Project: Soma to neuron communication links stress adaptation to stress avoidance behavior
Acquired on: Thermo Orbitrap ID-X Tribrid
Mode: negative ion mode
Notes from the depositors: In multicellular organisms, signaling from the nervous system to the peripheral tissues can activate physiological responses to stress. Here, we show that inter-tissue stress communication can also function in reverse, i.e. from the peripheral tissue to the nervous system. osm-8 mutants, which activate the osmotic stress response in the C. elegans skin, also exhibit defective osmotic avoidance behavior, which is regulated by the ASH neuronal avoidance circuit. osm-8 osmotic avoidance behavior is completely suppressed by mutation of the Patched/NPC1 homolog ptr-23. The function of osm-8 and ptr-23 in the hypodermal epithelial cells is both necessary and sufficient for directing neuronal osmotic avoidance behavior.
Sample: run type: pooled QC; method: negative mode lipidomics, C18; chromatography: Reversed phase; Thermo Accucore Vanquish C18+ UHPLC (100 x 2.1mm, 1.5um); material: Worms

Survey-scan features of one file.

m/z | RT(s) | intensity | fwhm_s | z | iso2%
321.243 | 129 | 2.0e5 | 23 | - | -
351.166 | 129 | 1.9e5 | 14 | - | -
268.228 | 129 | 1.6e5 | 12 | - | -
436.151 | 129 | 1.1e5 | 14 | - | -
369.210 | 129 | 5.5e4 | 9 | - | -
304.205 | 129 | 4.8e4 | 8 | - | -
352.249 | 131 | 2.3e5 | 11 | - | -
317.154 | 131 | 8.6e4 | 15 | - | -
447.187 | 131 | 5.5e4 | 73 | - | -
684.349 | 131 | 5.1e4 | 17 | - | -
552.330 | 132 | 3.6e5 | 11 | 1 | -
374.044 | 132 | 3.0e5 | 12 | - | -
375.042 | 132 | 2.4e5 | 12 | - | -
433.066 | 132 | 1.5e5 | 12 | - | -
293.070 | 132 | 6.9e4 | 6 | - | -
309.171 | 132 | 5.3e4 | 61 | - | -
503.213 | 132 | 5.2e4 | 59 | - | -
756.408 | 132 | 5.0e4 | 17 | - | -
605.318 | 132 | 4.9e4 | 32 | - | -
523.276 | 132 | 4.8e4 | 55 | - | -
372.275 | 134 | 1.7e5 | 12 | - | -
257.212 | 134 | 1.2e5 | 26 | - | -
310.239 | 134 | 1.1e5 | 11 | - | -
312.254 | 134 | 1.1e5 | 11 | - | -
309.243 | 134 | 7.9e4 | 24 | - | -
433.317 | 134 | 6.1e4 | 18 | - | -
575.271 | 134 | 4.8e4 | 62 | - | -
437.148 | 135 | 7.7e4 | 14 | - | -
750.398 | 135 | 6.7e4 | 23 | - | -
516.157 | 135 | 5.4e4 | 14 | - | -
700.383 | 135 | 5.1e4 | 18 | - | -
378.265 | 137 | 3.5e5 | 14 | 1 | -
361.132 | 140 | 3.5e5 | 15 | - | -
285.243 | 140 | 1.8e5 | 29 | 1 | -
292.090 | 140 | 1.1e5 | 12 | - | -
493.033 | 140 | 8.0e4 | 23 | - | -
732.409 | 140 | 5.0e4 | 23 | - | -
383.138 | 141 | 6.3e4 | 9 | - | -
501.261 | 141 | 6.0e4 | 11 | - | -
379.143 | 141 | 5.0e4 | 12 | - | -
250.145 | 143 | 1.3e5 | 15 | - | -
764.414 | 143 | 8.1e4 | 20 | - | -
251.148 | 143 | 6.0e4 | 9 | - | -
489.269 | 144 | 1.7e5 | 11 | 1 | -
622.333 | 144 | 5.0e4 | 9 | - | -
596.334 | 146 | 1.4e5 | 8 | - | -
575.108 | 146 | 1.0e5 | 15 | - | -
366.265 | 146 | 6.8e4 | 9 | - | -
758.424 | 146 | 5.7e4 | 20 | - | -
740.414 | 146 | 5.1e4 | 18 | - | -
330.265 | 146 | 5.1e4 | 6 | - | -
561.255 | 146 | 4.7e4 | 79 | - | -
558.281 | 147 | 1.4e5 | 11 | - | -
660.349 | 147 | 8.6e4 | 11 | - | -
405.186 | 147 | 5.3e4 | 14 | - | -
365.181 | 147 | 5.3e4 | 35 | - | -
532.304 | 151 | 2.2e5 | 8 | - | -
565.067 | 151 | 1.6e5 | 14 | - | -
377.164 | 151 | 9.2e4 | 12 | - | -
294.244 | 151 | 4.7e4 | 12 | - | -
435.187 | 152 | 4.8e4 | 20 | - | -
367.089 | 154 | 3.9e5 | 27 | - | -
339.200 | 154 | 1.2e5 | 11 | - | -
281.212 | 154 | 7.0e4 | 30 | - | -
369.086 | 154 | 5.8e4 | 27 | - | -
295.228 | 155 | 3.4e5 | 59 | 1 | -
506.288 | 155 | 2.0e5 | 8 | - | -
620.356 | 155 | 8.2e4 | 8 | - | -
638.367 | 155 | 5.4e4 | 12 | - | -
415.161 | 155 | 4.7e4 | 11 | - | -
430.353 | 157 | 1.5e5 | 12 | 1 | -
502.074 | 157 | 7.4e4 | 20 | - | -
519.085 | 157 | 5.7e4 | 20 | - | -
528.273 | 157 | 5.7e4 | 17 | - | -
409.259 | 157 | 5.6e4 | 14 | - | -
273.186 | 160 | 3.4e5 | 15 | 1 | -
387.275 | 160 | 6.5e4 | 67 | - | -
503.071 | 160 | 5.1e4 | 11 | - | -
283.247 | 160 | 4.8e4 | 9 | - | -
676.382 | 161 | 8.8e4 | 21 | - | -
473.275 | 161 | 6.7e4 | 37 | - | -
504.273 | 163 | 3.5e5 | 8 | 1 | -
318.220 | 163 | 1.6e5 | 11 | - | -
453.358 | 163 | 5.7e4 | 29 | - | -
591.338 | 163 | 5.2e4 | 69 | - | -
282.244 | 164 | 3.2e5 | 11 | - | -
328.249 | 164 | 1.9e5 | 12 | - | -
455.265 | 164 | 5.4e4 | 52 | - | -
346.259 | 164 | 4.8e4 | 21 | - | -
501.074 | 166 | 2.2e5 | 23 | - | -
300.254 | 166 | 8.0e4 | 9 | - | -
439.110 | 166 | 5.5e4 | 11 | - | -
323.259 | 167 | 1.4e5 | 24 | - | -
720.408 | 167 | 1.1e5 | 17 | - | -
546.281 | 167 | 9.1e4 | 12 | - | -
383.222 | 167 | 6.7e4 | 9 | - | -
499.327 | 167 | 6.3e4 | 46 | - | -
360.275 | 167 | 5.9e4 | 9 | - | -
517.229 | 167 | 5.0e4 | 91 | - | -
429.285 | 167 | 4.9e4 | 12 | - | -
475.218 | 169 | 9.2e4 | 49 | - | -
415.160 | 169 | 6.3e4 | 32 | - | -
652.383 | 169 | 4.9e4 | 9 | - | -
312.254 | 170 | 3.0e5 | 11 | 1 | -
372.275 | 170 | 1.8e5 | 11 | - | -
381.263 | 170 | 7.1e4 | 17 | - | -
515.322 | 170 | 6.6e4 | 30 | - | -
575.344 | 170 | 6.1e4 | 85 | - | -
702.398 | 170 | 5.4e4 | 30 | - | -
382.340 | 170 | 5.3e4 | 26 | - | -
651.323 | 170 | 5.3e4 | 14 | - | -
513.270 | 170 | 4.7e4 | 9 | - | -
563.307 | 170 | 4.7e4 | 41 | - | -
648.349 | 172 | 1.9e5 | 11 | - | -
492.309 | 172 | 8.6e4 | 15 | - | -
690.398 | 172 | 6.1e4 | 21 | - | -
575.270 | 172 | 5.5e4 | 27 | - | -
280.236 | 172 | 5.3e4 | 102 | - | -
607.297 | 172 | 5.0e4 | 20 | - | -
633.312 | 172 | 5.0e4 | 20 | - | -
552.330 | 172 | 4.7e4 | 8 | - | -
487.255 | 173 | 2.8e5 | 15 | 1 | -
597.289 | 173 | 2.4e5 | 18 | - | -
515.126 | 173 | 1.2e5 | 21 | - | -
599.220 | 173 | 1.1e5 | 14 | - | -
516.157 | 173 | 9.3e4 | 17 | - | -
567.155 | 173 | 8.0e4 | 14 | - | -
315.254 | 173 | 6.3e4 | 41 | - | -
457.207 | 173 | 6.0e4 | 134 | - | -
575.093 | 173 | 5.7e4 | 61 | - | -
555.279 | 173 | 4.9e4 | 21 | - | -
593.317 | 173 | 4.7e4 | 12 | - | -
330.265 | 175 | 3.8e5 | 12 | - | -
397.136 | 175 | 2.4e5 | 12 | - | -
423.202 | 175 | 2.0e5 | 12 | - | -
593.099 | 175 | 1.2e5 | 6 | - | -
301.176 | 175 | 8.2e4 | 11 | - | -
501.343 | 175 | 7.2e4 | 11 | - | -
519.317 | 175 | 5.9e4 | 64 | - | -
393.213 | 175 | 5.0e4 | 49 | - | -
650.367 | 175 | 4.8e4 | 17 | - | -
264.160 | 176 | 3.3e5 | 24 | - | -
337.143 | 176 | 1.8e5 | 11 | - | -
603.339 | 176 | 1.5e5 | 9 | - | -
443.247 | 176 | 1.2e5 | 9 | - | -
320.259 | 176 | 7.4e4 | 11 | - | -
435.260 | 176 | 5.4e4 | 114 | - | -
439.343 | 176 | 4.8e4 | 56 | - | -
589.323 | 176 | 4.8e4 | 73 | - | -
456.856 | 178 | 3.9e5 | 12 | - | -
634.372 | 178 | 2.5e5 | 8 | 1 | -
752.434 | 178 | 1.0e5 | 9 | - | -
520.385 | 178 | 7.8e4 | 8 | - | -
490.293 | 178 | 7.4e4 | 8 | - | -
529.265 | 178 | 7.1e4 | 91 | - | -
434.211 | 178 | 6.3e4 | 32 | - | -
728.414 | 178 | 4.9e4 | 23 | - | -
458.854 | 179 | 3.9e5 | 12 | - | -
460.851 | 179 | 2.1e5 | 12 | - | -
598.292 | 179 | 1.2e5 | 14 | - | -
454.859 | 179 | 1.2e5 | 14 | - | -
457.102 | 179 | 6.7e4 | 12 | - | -
274.101 | 179 | 6.0e4 | 44 | - | -
442.206 | 181 | 2.3e5 | 12 | - | -
389.327 | 181 | 2.2e5 | 12 | - | -
615.300 | 181 | 5.4e4 | 18 | - | -
730.429 | 181 | 4.9e4 | 8 | - | -
507.332 | 181 | 4.9e4 | 37 | - | -
265.164 | 182 | 7.8e4 | 26 | - | -
543.343 | 182 | 7.7e4 | 6 | - | -
389.145 | 182 | 4.8e4 | 14 | - | -
365.212 | 184 | 1.8e5 | 12 | - | -
530.288 | 184 | 1.2e5 | 6 | - | -
665.387 | 184 | 5.7e4 | 14 | - | -
492.273 | 185 | 1.7e5 | 8 | - | -
547.313 | 185 | 7.2e4 | 26 | - | -
340.293 | 185 | 6.4e4 | 81 | - | -
665.061 | 187 | 1.1e5 | 8 | - | -
357.204 | 189 | 6.4e4 | 9 | - | -
333.244 | 189 | 6.3e4 | 12 | - | -
367.089 | 190 | 2.9e5 | 12 | - | -
734.424 | 190 | 1.9e5 | 14 | 1 | -
377.164 | 190 | 1.4e5 | 11 | - | -
350.246 | 190 | 1.2e5 | 9 | - | -
489.279 | 190 | 9.2e4 | 6 | - | -
690.398 | 190 | 6.0e4 | 9 | - | -
365.164 | 192 | 1.8e5 | 12 | - | -
425.185 | 192 | 1.4e5 | 14 | - | -
341.124 | 192 | 7.1e4 | 111 | - | -
370.304 | 192 | 7.0e4 | 11 | - | -
429.285 | 192 | 6.0e4 | 15 | - | -
373.259 | 192 | 5.8e4 | 32 | - | -
560.297 | 193 | 3.9e5 | 9 | 1 | -
1006.684 | 193 | 3.2e5 | 6 | - | -
377.265 | 193 | 1.4e5 | 11 | - | -
360.275 | 193 | 1.1e5 | 9 | - | -
460.328 | 193 | 8.8e4 | 11 | - | -
573.329 | 193 | 8.7e4 | 12 | - | -
399.166 | 193 | 7.4e4 | 117 | - | -
385.150 | 193 | 7.4e4 | 108 | - | -
